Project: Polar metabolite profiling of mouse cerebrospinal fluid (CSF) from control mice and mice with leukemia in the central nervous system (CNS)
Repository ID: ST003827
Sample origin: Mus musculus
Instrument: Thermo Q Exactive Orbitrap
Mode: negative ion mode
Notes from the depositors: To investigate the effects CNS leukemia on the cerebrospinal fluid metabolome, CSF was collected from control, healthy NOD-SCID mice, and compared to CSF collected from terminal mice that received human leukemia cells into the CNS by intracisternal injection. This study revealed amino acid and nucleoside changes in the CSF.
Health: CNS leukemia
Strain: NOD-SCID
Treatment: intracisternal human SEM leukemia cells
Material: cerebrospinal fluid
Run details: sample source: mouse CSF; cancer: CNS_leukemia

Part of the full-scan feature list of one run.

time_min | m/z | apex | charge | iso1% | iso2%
3.09 | 397.948 | 2.0e6 | - | - | -
3.09 | 194.046 | 1.0e6 | - | - | -
3.09 | 229.036 | 9.6e5 | - | - | -
3.09 | 155.000 | 7.9e5 | - | - | -
3.09 | 346.981 | 7.1e5 | 1 | 22 | -
3.09 | 211.025 | 6.6e5 | - | - | -
3.09 | 270.062 | 6.6e5 | - | - | -
3.12 | 315.036 | 1.1e6 | 1 | 30 | -
3.12 | 165.019 | 7.9e5 | - | - | -
3.12 | 563.020 | 7.2e5 | 1 | 22 | 9
3.12 | 349.480 | 4.4e5 | - | - | -
3.14 | 139.051 | 1.6e6 | - | - | -
3.14 | 366.971 | 1.4e6 | - | - | -
3.14 | 195.041 | 1.4e6 | - | - | -
3.14 | 148.988 | 6.3e5 | - | - | -
3.14 | 477.036 | 6.3e5 | - | - | -
3.14 | 371.018 | 5.1e5 | - | - | -
3.17 | 339.029 | 1.7e6 | 1 | 20 | -
3.17 | 123.902 | 1.3e6 | - | - | -
3.17 | 442.933 | 7.1e5 | - | - | -
3.17 | 123.010 | 6.7e5 | - | - | -
3.20 | 128.035 | 3.8e6 | 1 | 6 | -
3.20 | 209.057 | 3.4e6 | - | - | -
3.20 | 415.007 | 1.5e6 | - | - | -
3.20 | 110.025 | 1.2e6 | - | - | -
3.20 | 399.058 | 6.6e5 | - | - | -
3.20 | 481.063 | 5.5e5 | 1 | 25 | -
3.20 | 255.051 | 5.3e5 | 1 | 24 | -
3.20 | 253.036 | 4.5e5 | - | - | -
3.21 | 533.992 | 3.4e6 | 1 | 25 | 9
3.21 | 253.047 | 2.2e6 | - | - | -
3.21 | 535.078 | 5.8e5 | - | - | -
3.22 | 106.996 | 1.5e6 | - | - | -
3.22 | 182.046 | 9.3e5 | - | - | -
3.22 | 148.987 | 6.2e5 | - | - | -
3.22 | 125.900 | 5.3e5 | - | - | -
3.22 | 250.018 | 5.0e5 | - | - | -
3.25 | 198.041 | 2.8e6 | 1 | 10 | -
3.25 | 154.015 | 2.4e6 | - | - | -
3.25 | 154.051 | 9.9e5 | - | - | -
3.25 | 179.989 | 9.9e5 | - | - | -
3.25 | 307.067 | 6.5e5 | - | - | -
3.25 | 251.067 | 6.2e5 | - | - | -
3.25 | 189.041 | 4.5e5 | - | - | -
3.27 | 396.999 | 5.9e5 | - | - | -
3.27 | 259.046 | 2.3e6 | 1 | 12 | -
3.27 | 179.000 | 1.0e6 | - | - | -
3.27 | 179.056 | 9.3e5 | - | - | -
3.27 | 287.041 | 8.8e5 | 1 | 21 | -
3.27 | 169.014 | 7.7e5 | - | - | -
3.27 | 149.000 | 6.4e5 | - | - | -
3.27 | 250.036 | 5.5e5 | - | - | -
3.27 | 142.051 | 5.5e5 | - | - | -
3.27 | 522.853 | 4.3e5 | - | - | -
3.30 | 490.882 | 4.7e6 | - | - | -
3.30 | 124.040 | 1.4e6 | - | - | -
3.30 | 199.025 | 1.2e6 | - | - | -
3.30 | 123.010 | 8.2e5 | - | - | -
3.30 | 196.062 | 5.9e5 | - | - | -
3.33 | 113.036 | 3.5e6 | - | - | -
3.33 | 449.012 | 1.1e6 | - | - | -
3.33 | 492.877 | 1.0e6 | - | - | -
3.33 | 454.057 | 8.1e5 | - | - | -
3.33 | 298.943 | 8.0e5 | - | - | -
3.33 | 165.993 | 7.4e5 | - | - | -
3.33 | 378.989 | 6.8e5 | 1 | 23 | -
3.33 | 131.035 | 5.5e5 | - | - | -
3.35 | 171.030 | 1.4e6 | - | - | -
3.35 | 125.024 | 1.2e6 | - | - | -
3.35 | 413.030 | 8.9e5 | 1 | 25 | -
3.35 | 428.041 | 6.2e5 | - | - | -
3.35 | 170.046 | 6.1e5 | - | - | -
3.35 | 213.982 | 6.1e5 | - | - | -
3.35 | 219.176 | 4.8e5 | - | - | -
3.37 | 392.987 | 4.2e6 | 1 | 19 | -
3.37 | 461.908 | 2.4e6 | - | - | -
3.38 | 223.025 | 3.0e6 | 1 | 15 | -
3.38 | 886.858 | 9.3e5 | 1 | 51 | -
3.38 | 491.885 | 7.7e5 | - | - | -
3.38 | 177.997 | 7.4e5 | - | - | -
3.38 | 305.069 | 4.8e5 | - | - | -
3.38 | 173.018 | 4.4e5 | - | - | -
3.41 | 167.035 | 6.5e5 | - | - | -
3.41 | 400.949 | 5.1e5 | - | - | -
3.43 | 470.052 | 4.6e5 | - | - | -
3.43 | 71.014 | 2.2e6 | - | - | -
3.43 | 225.041 | 1.2e6 | 1 | 11 | -
3.46 | 75.009 | 1.3e6 | - | - | -
3.46 | 385.042 | 1.3e6 | - | - | -
3.46 | 178.984 | 1.1e6 | - | - | -
3.46 | 179.000 | 9.7e5 | - | - | -
3.46 | 215.056 | 6.7e5 | - | - | -
3.46 | 298.943 | 6.2e5 | - | - | -
3.46 | 245.067 | 5.5e5 | - | - | -
3.46 | 76.970 | 5.3e5 | - | - | -
3.49 | 275.041 | 4.6e6 | 1 | 15 | -
3.49 | 257.030 | 2.6e6 | - | - | -
3.49 | 179.991 | 1.3e6 | - | - | -
3.49 | 348.981 | 1.0e6 | - | - | -
3.49 | 584.909 | 9.8e5 | - | - | -
3.49 | 290.979 | 6.8e5 | - | - | -
3.49 | 369.047 | 6.2e5 | - | - | -
3.49 | 458.876 | 6.0e5 | - | - | -
3.49 | 183.030 | 4.8e5 | - | - | -
3.49 | 888.855 | 4.5e5 | - | - | -
3.51 | 170.010 | 4.6e6 | - | - | -
3.51 | 554.933 | 6.9e5 | - | - | -
3.51 | 133.014 | 4.3e5 | - | - | -
3.53 | 462.900 | 1.0e6 | 1 | 19 | -
3.54 | 319.970 | 1.7e6 | - | - | -
3.54 | 151.963 | 1.6e6 | - | - | -
3.54 | 414.920 | 9.7e5 | - | - | -
3.54 | 187.025 | 4.8e5 | - | - | -
3.56 | 552.936 | 3.0e6 | 1 | 19 | -
3.57 | 213.004 | 1.9e6 | - | - | -
3.57 | 136.004 | 1.8e6 | - | - | -
3.57 | 260.923 | 1.5e6 | - | - | -
3.57 | 228.051 | 1.5e6 | - | - | -
3.57 | 151.998 | 1.1e6 | - | - | -
3.57 | 183.066 | 8.5e5 | - | - | -
3.57 | 168.030 | 6.9e5 | - | - | -
3.57 | 227.067 | 6.5e5 | - | - | -
3.57 | 426.891 | 5.8e5 | - | - | -
3.57 | 876.867 | 5.4e5 | - | - | -
3.57 | 95.014 | 4.4e5 | - | - | -
3.57 | 322.981 | 4.4e5 | - | - | -
3.57 | 88.040 | 4.4e5 | - | - | -
3.57 | 426.993 | 4.3e5 | - | - | -
3.59 | 111.020 | 6.9e5 | - | - | -
3.59 | 298.943 | 6.1e5 | - | - | -
3.59 | 289.029 | 5.1e5 | - | - | -
3.62 | 183.078 | 1.4e6 | - | - | -
3.62 | 168.966 | 9.5e5 | - | - | -
3.62 | 293.078 | 7.9e5 | - | - | -
3.62 | 149.993 | 6.6e5 | - | - | -
3.62 | 105.022 | 5.1e5 | - | - | -
3.62 | 81.046 | 4.5e5 | - | - | -
3.65 | 153.992 | 4.2e6 | - | - | -
3.65 | 521.967 | 3.2e6 | - | - | -
3.65 | 170.958 | 2.3e6 | - | - | -
3.65 | 274.985 | 1.8e6 | - | - | -
3.65 | 426.977 | 1.1e6 | - | - | -
3.65 | 216.933 | 1.1e6 | - | - | -
3.65 | 426.985 | 7.5e5 | - | - | -
3.65 | 155.035 | 7.4e5 | - | - | -
3.65 | 257.995 | 6.9e5 | - | - | -
3.65 | 167.989 | 6.8e5 | - | - | -
3.65 | 844.896 | 6.7e5 | - | - | -
3.65 | 141.955 | 5.8e5 | - | - | -
3.65 | 301.995 | 4.3e5 | - | - | -
3.67 | 854.887 | 3.5e6 | - | - | -
3.67 | 522.959 | 1.9e6 | - | - | -
3.67 | 426.899 | 1.3e6 | - | - | -
3.67 | 229.954 | 1.2e6 | - | - | -
3.67 | 856.884 | 9.8e5 | - | - | -
3.67 | 430.941 | 8.4e5 | - | - | -
3.67 | 308.960 | 7.4e5 | - | - | -
3.67 | 169.008 | 6.6e5 | - | - | -
3.67 | 209.009 | 6.5e5 | - | - | -
3.67 | 231.955 | 5.4e5 | - | - | -
3.67 | 108.995 | 5.1e5 | - | - | -
3.67 | 335.947 | 4.5e5 | - | - | -
3.69 | 426.908 | 3.6e6 | 1 | 9 | -
3.69 | 294.961 | 3.3e6 | - | - | -
3.70 | 111.056 | 3.5e6 | - | - | -
3.70 | 73.029 | 2.3e6 | - | - | -
3.70 | 261.959 | 1.6e6 | - | - | -
3.70 | 367.971 | 1.3e6 | - | - | -
3.70 | 154.070 | 7.9e5 | - | - | -
3.70 | 94.996 | 7.2e5 | - | - | -
3.70 | 184.979 | 7.2e5 | - | - | -
3.70 | 134.007 | 5.4e5 | - | - | -
3.70 | 299.041 | 4.5e5 | - | - | -
3.72 | 430.928 | 2.8e6 | - | - | -
3.72 | 290.957 | 6.2e5 | - | - | -
3.72 | 145.014 | 3.0e6 | - | - | -
3.72 | 340.954 | 2.9e6 | 1 | 29 | -
3.72 | 139.964 | 8.3e5 | - | - | -
3.72 | 426.704 | 7.6e5 | - | - | -
3.72 | 187.960 | 6.6e5 | - | - | -
3.72 | 295.964 | 6.4e5 | - | - | -
3.72 | 151.993 | 5.5e5 | - | - | -
3.72 | 256.047 | 4.5e5 | - | - | -
3.75 | 291.957 | 3.3e6 | - | - | -
3.75 | 426.968 | 3.3e6 | - | - | -
3.75 | 152.971 | 2.5e6 | - | - | -
3.75 | 267.032 | 1.8e6 | - | - | -
3.75 | 179.991 | 1.0e6 | - | - | -
3.75 | 106.736 | 8.3e5 | - | - | -
3.75 | 448.919 | 7.8e5 | - | - | -
3.75 | 169.062 | 7.6e5 | - | - | -
3.75 | 113.960 | 7.5e5 | - | - | -
3.75 | 285.043 | 6.3e5 | - | - | -
3.75 | 302.967 | 6.1e5 | - | - | -
3.77 | 426.891 | 6.5e5 | - | - | -
3.78 | 87.009 | 2.4e6 | - | - | -
3.78 | 395.179 | 1.8e6 | - | - | -
3.78 | 394.751 | 1.7e6 | - | - | -
3.78 | 532.977 | 6.9e5 | - | - | -
3.78 | 338.969 | 4.9e5 | - | - | -
